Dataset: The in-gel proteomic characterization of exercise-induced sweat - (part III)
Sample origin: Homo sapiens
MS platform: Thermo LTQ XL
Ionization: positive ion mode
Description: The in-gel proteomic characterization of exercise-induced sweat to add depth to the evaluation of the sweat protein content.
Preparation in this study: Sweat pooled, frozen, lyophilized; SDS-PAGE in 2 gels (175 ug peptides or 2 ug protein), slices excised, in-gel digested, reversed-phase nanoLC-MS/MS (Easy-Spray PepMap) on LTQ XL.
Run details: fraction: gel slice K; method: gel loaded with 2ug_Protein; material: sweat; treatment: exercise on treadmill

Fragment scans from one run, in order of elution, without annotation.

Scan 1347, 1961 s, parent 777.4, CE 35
762.2 : 20,
760.5 : 73,
759.6 : 100,
758.5 : 23,
742.6 : 13,
741.5 : 16,
733.6 : 13,
729.5 : 13,
715.5 : 19,
661.3 : 15,
633.5 : 31,
586.4 : 12,
447.3 : 25,
276.2 : 14

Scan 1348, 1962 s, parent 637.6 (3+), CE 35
629.2 : 7,
628.2 : 6,
620.4 : 21,
619.2 : 100,
609.4 : 17,
602.4 : 12,
601.2 : 82,
591.3 : 10,
574.4 : 6,
573.6 : 11,
524.3 : 7,
506.1 : 14,
489.0 : 6,
449.2 : 9

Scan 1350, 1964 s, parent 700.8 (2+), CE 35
1025.6 : 16,
934.6 : 39,
912.4 : 11,
877.7 : 14,
784.3 : 12,
764.6 : 100,
683.2 : 13,
682.3 : 8,
637.4 : 23,
619.3 : 11,
617.4 : 34,
601.4 : 8,
489.4 : 22,
376.2 : 19

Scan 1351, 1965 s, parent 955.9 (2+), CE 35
1521.8 : 21,
1464.7 : 24,
1450.8 : 38,
1292.7 : 19,
1203.6 : 21,
1163.8 : 25,
1134.5 : 31,
1116.5 : 40,
1003.6 : 28,
938.3 : 31,
890.7 : 30,
777.5 : 100,
690.5 : 51,
447.3 : 23

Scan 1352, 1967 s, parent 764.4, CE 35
747.5 : 100,
746.5 : 92,
745.8 : 43,
744.8 : 11,
734.6 : 11,
730.5 : 56,
729.5 : 53,
728.6 : 14,
712.6 : 11,
489.4 : 18,
472.3 : 30,
454.4 : 10,
359.4 : 17,
276.2 : 24

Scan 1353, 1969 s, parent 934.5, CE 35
917.7 : 100,
916.7 : 56,
915.8 : 36,
911.7 : 20,
902.7 : 10,
900.8 : 12,
899.7 : 36,
898.8 : 14,
889.5 : 10,
886.7 : 9,
880.1 : 9,
875.4 : 8,
850.6 : 20,
730.2 : 9

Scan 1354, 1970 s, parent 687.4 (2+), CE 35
1140.7 : 5,
1012.7 : 100,
915.7 : 4,
802.5 : 13,
669.6 : 13,
668.6 : 5,
667.6 : 5,
587.0 : 9,
560.4 : 8,
554.3 : 4,
506.9 : 9,
362.1 : 10,
347.4 : 4,
344.2 : 4

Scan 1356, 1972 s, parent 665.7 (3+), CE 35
877.4 : 16,
793.2 : 4,
792.3 : 100,
783.4 : 3,
712.6 : 25,
711.9 : 27,
654.1 : 3,
555.2 : 3,
528.6 : 14,
395.1 : 6,
367.3 : 6

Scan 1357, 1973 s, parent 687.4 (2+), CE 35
1140.6 : 6,
1012.7 : 100,
802.6 : 12,
669.6 : 12,
668.5 : 5,
667.4 : 7,
586.9 : 9,
560.6 : 6,
554.4 : 3,
506.9 : 8,
362.2 : 11,
347.3 : 4,
344.2 : 4,
219.1 : 3

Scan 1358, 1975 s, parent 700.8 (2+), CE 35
1025.6 : 18,
934.7 : 41,
877.7 : 15,
784.5 : 11,
764.5 : 100,
691.8 : 19,
690.9 : 50,
683.3 : 18,
682.3 : 39,
637.4 : 30,
619.5 : 13,
617.5 : 36,
489.4 : 25,
376.3 : 22

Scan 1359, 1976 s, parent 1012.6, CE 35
995.7 : 30,
994.6 : 57,
866.6 : 17,
802.7 : 19,
779.5 : 48,
762.5 : 30,
666.5 : 100,
649.5 : 51,
638.5 : 21,
567.3 : 20,
560.4 : 22,
550.4 : 30,
536.2 : 17,
453.3 : 25

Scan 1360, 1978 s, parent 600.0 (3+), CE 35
843.3 : 29,
795.1 : 22,
794.5 : 23,
761.5 : 27,
738.0 : 15,
729.0 : 10,
647.5 : 13,
588.5 : 15,
582.2 : 15,
581.4 : 14,
562.6 : 100,
556.6 : 40,
546.4 : 13,
505.4 : 12

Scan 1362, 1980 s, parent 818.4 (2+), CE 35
1344.8 : 34,
1186.7 : 19,
1073.7 : 85,
960.6 : 100,
873.5 : 28,
858.5 : 12,
800.9 : 32,
760.5 : 57,
745.5 : 11,
727.3 : 10,
658.4 : 21,
645.5 : 15,
545.3 : 11,
530.4 : 17

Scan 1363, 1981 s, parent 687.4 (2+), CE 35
1140.7 : 7,
1122.7 : 3,
1012.7 : 100,
802.6 : 13,
669.6 : 12,
668.6 : 4,
667.6 : 6,
587.0 : 9,
572.3 : 4,
560.5 : 8,
507.0 : 8,
362.2 : 11,
344.2 : 4,
234.2 : 4

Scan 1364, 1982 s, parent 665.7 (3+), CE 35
877.4 : 21,
792.2 : 100,
712.2 : 53,
648.4 : 9,
647.3 : 4,
585.1 : 5,
528.5 : 9,
395.1 : 7,
367.4 : 4

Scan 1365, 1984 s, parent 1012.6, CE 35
995.8 : 23,
994.6 : 68,
993.5 : 17,
884.7 : 15,
802.5 : 21,
779.6 : 39,
762.6 : 26,
666.4 : 100,
649.4 : 44,
638.5 : 20,
567.2 : 18,
560.5 : 21,
550.3 : 34,
453.5 : 23

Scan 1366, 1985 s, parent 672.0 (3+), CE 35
887.3 : 6,
886.6 : 11,
801.7 : 100,
800.3 : 5,
712.7 : 12,
712.1 : 29,
395.2 : 7,
367.2 : 6

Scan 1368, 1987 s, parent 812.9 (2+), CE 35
1364.7 : 40,
1249.8 : 12,
1134.6 : 20,
1020.6 : 22,
907.5 : 100,
795.3 : 18,
792.4 : 18,
718.4 : 17,
701.4 : 19,
677.6 : 11,
588.3 : 10,
562.4 : 11,
449.2 : 24,
378.4 : 10

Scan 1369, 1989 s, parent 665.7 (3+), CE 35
877.7 : 17,
877.0 : 15,
792.6 : 85,
792.0 : 100,
783.6 : 5,
712.3 : 88,
654.1 : 4,
648.3 : 4,
647.2 : 4,
585.3 : 6,
555.2 : 5,
528.5 : 22,
395.1 : 8,
367.2 : 10

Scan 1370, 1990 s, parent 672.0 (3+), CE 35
887.4 : 5,
886.6 : 18,
885.3 : 6,
801.6 : 100,
800.9 : 18,
800.0 : 37,
713.8 : 5,
713.0 : 22,
712.1 : 50,
659.9 : 5,
654.2 : 13,
653.3 : 15,
395.2 : 6,
367.3 : 7

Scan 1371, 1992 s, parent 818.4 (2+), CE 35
1344.8 : 39,
1186.7 : 21,
1073.7 : 99,
960.6 : 100,
873.6 : 36,
801.1 : 28,
800.4 : 27,
799.4 : 13,
760.5 : 72,
676.3 : 14,
658.4 : 24,
645.6 : 17,
545.3 : 11,
530.4 : 23

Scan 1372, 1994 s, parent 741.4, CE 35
724.5 : 100,
723.7 : 52,
722.8 : 11,
707.5 : 17,
706.7 : 15,
690.5 : 8,
681.5 : 21,
664.6 : 11,
584.5 : 7,
567.5 : 8,
531.5 : 7,
514.6 : 7,
471.3 : 8,
386.4 : 6

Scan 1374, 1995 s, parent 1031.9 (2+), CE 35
1522.0 : 19,
1451.8 : 18,
1450.8 : 39,
1292.7 : 19,
1286.6 : 22,
1269.6 : 14,
1268.5 : 32,
1163.7 : 24,
1014.5 : 21,
890.6 : 28,
778.5 : 23,
777.5 : 100,
690.4 : 34,
447.4 : 19

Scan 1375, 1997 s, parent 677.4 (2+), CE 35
1034.6 : 35,
989.6 : 25,
921.7 : 39,
874.6 : 24,
668.6 : 30,
659.5 : 38,
658.4 : 26,
618.9 : 33,
609.9 : 29,
579.4 : 30,
575.5 : 100,
564.1 : 62,
555.0 : 16,
480.3 : 19

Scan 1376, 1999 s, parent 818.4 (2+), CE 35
1345.1 : 29,
1186.9 : 21,
1073.7 : 89,
960.6 : 100,
873.6 : 29,
858.6 : 12,
801.2 : 29,
800.5 : 36,
799.7 : 21,
760.5 : 65,
658.4 : 20,
645.5 : 16,
545.3 : 11,
530.3 : 18

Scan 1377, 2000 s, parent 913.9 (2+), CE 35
1087.5 : 8,
1035.7 : 12,
1018.6 : 16,
1001.6 : 14,
1000.5 : 38,
896.5 : 73,
895.5 : 11,
889.8 : 9,
887.6 : 22,
886.9 : 12,
810.6 : 26,
809.5 : 100,
791.5 : 18,
722.6 : 25

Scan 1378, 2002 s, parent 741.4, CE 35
724.6 : 100,
723.9 : 43,
723.1 : 19,
707.5 : 21,
706.6 : 12,
681.6 : 16,
664.7 : 13,
585.4 : 8,
584.4 : 6,
567.4 : 13,
550.3 : 6,
471.4 : 6,
453.5 : 9,
386.3 : 6

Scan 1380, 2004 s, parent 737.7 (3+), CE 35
1033.4 : 100,
1024.5 : 34,
997.8 : 57,
905.3 : 82,
896.5 : 37,
878.6 : 34,
848.7 : 36,
791.6 : 44,
766.8 : 39,
726.5 : 52,
711.1 : 72,
663.5 : 47,
561.0 : 32,
403.3 : 51

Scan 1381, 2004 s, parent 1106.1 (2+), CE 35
1548.9 : 57,
1547.9 : 73,
1432.9 : 69,
1334.9 : 38,
1333.8 : 87,
1220.7 : 63,
1092.7 : 36,
1091.7 : 100,
1089.4 : 34,
991.7 : 58,
956.9 : 56,
878.6 : 61,
779.6 : 40,
664.5 : 32

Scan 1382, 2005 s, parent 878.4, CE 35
861.6 : 100,
860.6 : 91,
850.6 : 66,
843.6 : 16,
833.5 : 17,
832.7 : 8,
779.6 : 14,
765.4 : 63,
763.6 : 9,
761.6 : 16,
664.4 : 13,
650.5 : 8,
579.3 : 7,
551.4 : 12
